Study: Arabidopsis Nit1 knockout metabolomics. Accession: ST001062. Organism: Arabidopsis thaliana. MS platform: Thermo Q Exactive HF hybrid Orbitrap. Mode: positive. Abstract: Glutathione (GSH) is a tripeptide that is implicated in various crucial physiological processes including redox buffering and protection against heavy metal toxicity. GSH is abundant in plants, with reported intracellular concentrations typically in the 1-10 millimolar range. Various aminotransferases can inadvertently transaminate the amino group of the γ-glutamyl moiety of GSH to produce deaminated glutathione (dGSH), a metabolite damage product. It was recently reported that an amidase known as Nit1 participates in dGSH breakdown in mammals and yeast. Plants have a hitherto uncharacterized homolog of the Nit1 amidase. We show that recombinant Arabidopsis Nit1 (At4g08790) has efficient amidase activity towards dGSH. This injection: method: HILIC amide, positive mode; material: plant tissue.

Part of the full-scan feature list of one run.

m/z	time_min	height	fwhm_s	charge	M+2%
302.1175	9.67	7.8e5	4	1	-
301.2239	9.67	7.8e5	4	-	-
298.0973	9.67	7.7e5	5	-	-
88.0758	9.68	4.8e6	2	-	-
123.0554	9.68	3.1e6	3	1	-
332.5622	9.68	2.6e6	3	2	-
421.1215	9.68	1.3e6	2	1	-
136.0620	9.68	9.9e5	4	-	-
283.1867	9.69	8.7e5	3	-	-
248.0881	9.69	8.2e5	2	-	-
184.0833	9.69	7.7e5	8	-	-
116.0708	9.70	2.9e6	11	-	-
130.0501	9.71	6.4e6	8	-	-
98.9843	9.71	5.3e6	2	-	-
88.0758	9.71	5.0e6	2	1	-
401.0613	9.71	1.2e6	2	-	-
290.0987	9.71	1.1e6	4	-	-
147.0766	9.72	6.6e6	15	-	-
521.0674	9.72	5.4e6	3	1	5
337.1722	9.72	4.7e6	7	1	3
207.0056	9.72	3.4e6	4	1	-
309.1297	9.72	2.6e6	8	1	-
84.0446	9.72	2.1e6	8	-	-
306.0952	9.72	1.7e6	3	-	-
258.1105	9.72	1.7e6	18	-	-
444.1035	9.72	1.4e6	3	-	-
295.1140	9.72	1.3e6	6	-	-
283.0194	9.72	1.0e6	3	-	-
109.0286	9.72	9.8e5	4	1	-
198.0892	9.72	8.5e5	8	-	-
293.0983	9.72	8.0e5	5	1	-
118.0865	9.73	3.4e6	3	-	-
248.1244	9.73	1.8e6	2	1	-
277.1398	9.73	1.7e6	2	-	-
502.1166	9.74	2.0e6	3	1	7
200.0321	9.74	1.2e6	4	-	-
306.6541	9.74	8.1e5	3	2	-
374.1298	9.74	4.1e6	5	1	4
130.0501	9.76	5.7e6	7	-	-
380.1322	9.76	2.9e6	2	1	-
595.1042	9.76	1.4e6	2	-	-
669.1415	9.76	1.1e6	2	-	-
184.0641	9.76	1.0e6	9	-	-
304.1617	9.76	1.0e6	3	-	-
83.7667	9.76	9.3e5	2	-	-
489.1154	9.77	1.1e6	2	1	-
357.0556	9.77	9.8e5	3	-	-
102.0551	9.79	2.2e6	15	-	-
214.0994	9.80	7.7e5	7	-	-
88.0759	9.81	4.9e6	8	-	-
207.0979	9.82	2.1e6	2	1	-
295.1505	9.82	1.5e6	3	1	-
118.0864	9.83	3.6e6	7	1	-
118.0653	9.83	1.6e6	5	-	-
251.1605	9.83	1.0e6	4	1	-
74.0966	9.84	2.1e6	3	-	-
608.0900	9.84	1.5e6	3	1	-
144.0657	9.84	3.1e6	2	-	-
262.1402	9.84	2.4e6	2	1	-
168.0657	9.84	1.9e6	2	-	-
123.0555	9.84	1.8e6	13	1	-
126.0551	9.84	1.2e6	2	-	-
290.1463	9.84	1.1e6	2	-	-
61.0400	9.84	1.1e6	21	-	-
96.0445	9.84	9.0e5	2	-	-
106.0501	9.84	9.0e5	5	-	-
98.0602	9.84	8.3e5	7	-	-
133.0279	9.85	2.6e6	1	-	-
140.9950	9.85	1.5e6	5	-	-
240.0718	9.85	8.1e5	7	-	-
248.0221	9.87	1.0e6	4	-	-
130.0501	9.87	6.6e6	6	-	-
147.0766	9.87	6.0e6	6	-	-
134.0450	9.87	2.7e6	5	1	-
148.0604	9.87	2.3e6	20	1	-
98.9843	9.87	2.0e6	5	-	-
204.0272	9.87	1.2e6	5	-	-
210.0613	9.87	8.1e5	6	-	-
164.0555	9.87	7.8e5	7	-	-
422.0367	9.88	1.2e6	4	-	-
340.0814	9.88	1.2e6	2	-	-
133.0609	9.88	9.4e5	13	-	-
136.0620	9.90	1.2e6	8	-	-
359.0856	9.90	1.1e6	3	1	-
88.0758	9.91	4.7e6	6	-	-
389.0961	9.92	6.1e6	3	1	3
486.1457	9.92	1.4e6	3	1	-
293.7000	9.92	9.3e5	2	2	-
118.0864	9.93	3.9e6	7	-	-
428.0374	9.93	1.8e6	7	1	-
295.1504	9.93	1.7e6	4	1	-
390.0802	9.93	1.3e6	3	1	-
309.1659	9.93	8.8e5	4	-	-
308.0915	9.93	8.5e5	10	-	-
106.0500	9.93	8.0e5	6	-	-
61.0400	9.94	1.2e6	19	-	-
318.0589	9.94	8.2e5	3	1	-
160.0793	9.95	1.2e6	191	1	-
444.1354	9.96	2.4e6	2	1	-
414.1247	9.96	1.8e6	2	1	-
293.0983	9.96	8.6e5	9	-	-
378.2246	9.96	8.0e5	2	2	-
422.0366	9.98	5.7e6	2	1	-
205.0823	9.98	2.5e6	7	-	-
84.0446	9.98	2.1e6	16	-	-
116.0708	9.98	1.9e6	11	-	-
177.0872	9.98	1.9e6	3	-	-
235.0929	9.98	1.3e6	10	1	-
302.0876	9.98	1.0e6	5	1	-
261.0374	9.98	2.5e6	3	1	-
170.1178	9.98	8.9e5	19	1	-
286.1401	9.99	3.5e6	2	1	-
76.0359	9.99	2.2e6	2	-	-
76.0373	9.99	1.4e6	2	-	-
326.1201	10.01	5.3e6	2	1	13
82.5372	10.01	3.3e6	2	-	-
589.0322	10.01	1.1e6	2	1	-
169.0461	10.01	5.8e6	4	-	-
241.9999	10.01	3.6e6	2	1	25
129.0202	10.01	3.1e6	4	1	2
192.0620	10.01	2.5e6	3	1	11
223.9894	10.01	1.8e6	2	1	23
131.1293	10.01	1.8e6	11	1	-
202.9975	10.01	1.6e6	4	-	-
455.2354	10.01	1.1e6	2	1	-
146.0301	10.01	1.1e6	3	1	17
202.1917	10.01	8.0e5	4	-	-
218.1866	10.01	7.9e5	4	-	-
160.1810	10.02	6.2e6	9	1	-
111.0097	10.03	4.4e6	5	-	-
118.0653	10.04	1.7e6	7	-	-
94.0452	10.04	1.7e6	3	-	-
214.0994	10.04	7.7e5	9	-	-
427.0960	10.05	9.3e5	3	-	-
88.0759	10.06	4.9e6	8	-	-
112.1122	10.06	2.5e6	2	-	-
74.0966	10.07	2.2e6	16	-	-
72.0809	10.08	1.8e6	5	-	-
116.0708	10.08	1.1e6	2	-	-
112.1122	10.09	2.8e6	2	-	-
147.1627	10.10	1.7e6	7	1	-
175.1193	10.10	3.9e6	5	1	-
72.0809	10.10	2.8e6	6	1	-
147.0765	10.10	1.8e6	13	1	-
156.0770	10.10	1.8e6	5	1	-
102.0552	10.10	1.3e6	5	-	-
116.0708	10.10	1.2e6	3	-	-
318.0685	10.10	9.2e5	2	2	-
218.1867	10.10	8.9e5	4	1	-
635.1288	10.10	7.7e5	3	1	27
112.1123	10.11	3.1e6	3	-	-
308.0813	10.11	9.5e5	2	-	-
90.0551	10.13	8.2e5	19	-	-
118.0865	10.14	2.8e6	3	-	-
74.0966	10.16	2.1e6	8	-	-
123.0555	10.16	1.5e6	9	-	-
118.0653	10.19	1.7e6	5	-	-
102.0551	10.19	1.3e6	2	-	-
110.0089	10.20	2.7e6	3	-	-
102.0552	10.26	1.4e6	4	-	-
116.0708	10.26	1.3e6	8	1	-
61.0400	10.26	1.3e6	5	-	-
88.0759	10.26	5.4e6	10	-	-
84.0446	10.26	1.9e6	19	-	-
112.1122	10.27	2.4e6	5	-	-
74.0966	10.27	2.2e6	6	-	-
163.1331	10.28	2.4e6	109	-	-
84.9598	10.30	1.5e6	2	-	-
88.0759	10.33	5.3e6	2	-	-
84.9599	10.33	3.8e6	2	-	-
167.0131	10.36	6.7e6	12	1	-
72.0809	10.36	2.1e6	13	-	-
84.9598	10.36	5.0e6	3	1	1
112.1122	10.36	3.2e6	5	-	-
214.0804	10.36	8.5e5	23	-	-
143.9972	10.37	2.0e6	12	-	-
118.0653	10.37	1.8e6	5	1	-
158.0272	10.39	5.5e6	42	-	-
123.0555	10.40	1.3e6	11	-	-
116.0708	10.41	1.0e6	9	-	-
203.2234	10.43	1.7e6	11	1	-
88.0759	10.44	5.2e6	6	-	-
112.1123	10.44	3.0e6	3	-	-
102.0552	10.45	1.3e6	12	-	-
112.1125	10.47	1.6e6	2	-	-
84.9599	10.48	3.8e6	7	-	-
214.1017	10.48	8.4e5	72	-	-
118.0653	10.49	1.7e6	6	-	-
123.0555	10.49	1.1e6	2	-	-
118.0864	10.52	3.4e6	11	-	-
74.0966	10.52	2.0e6	4	-	-
130.0501	10.55	4.0e6	19	-	-
112.1123	10.55	3.1e6	8	-	-
84.0446	10.55	2.0e6	20	-	-
72.0809	10.55	1.9e6	6	-	-
308.2185	10.55	1.7e6	22	1	-
74.0966	10.57	1.7e6	5	-	-
88.0759	10.59	5.4e6	6	-	-
61.0400	10.59	1.5e6	21	-	-
123.0554	10.59	1.2e6	6	-	-
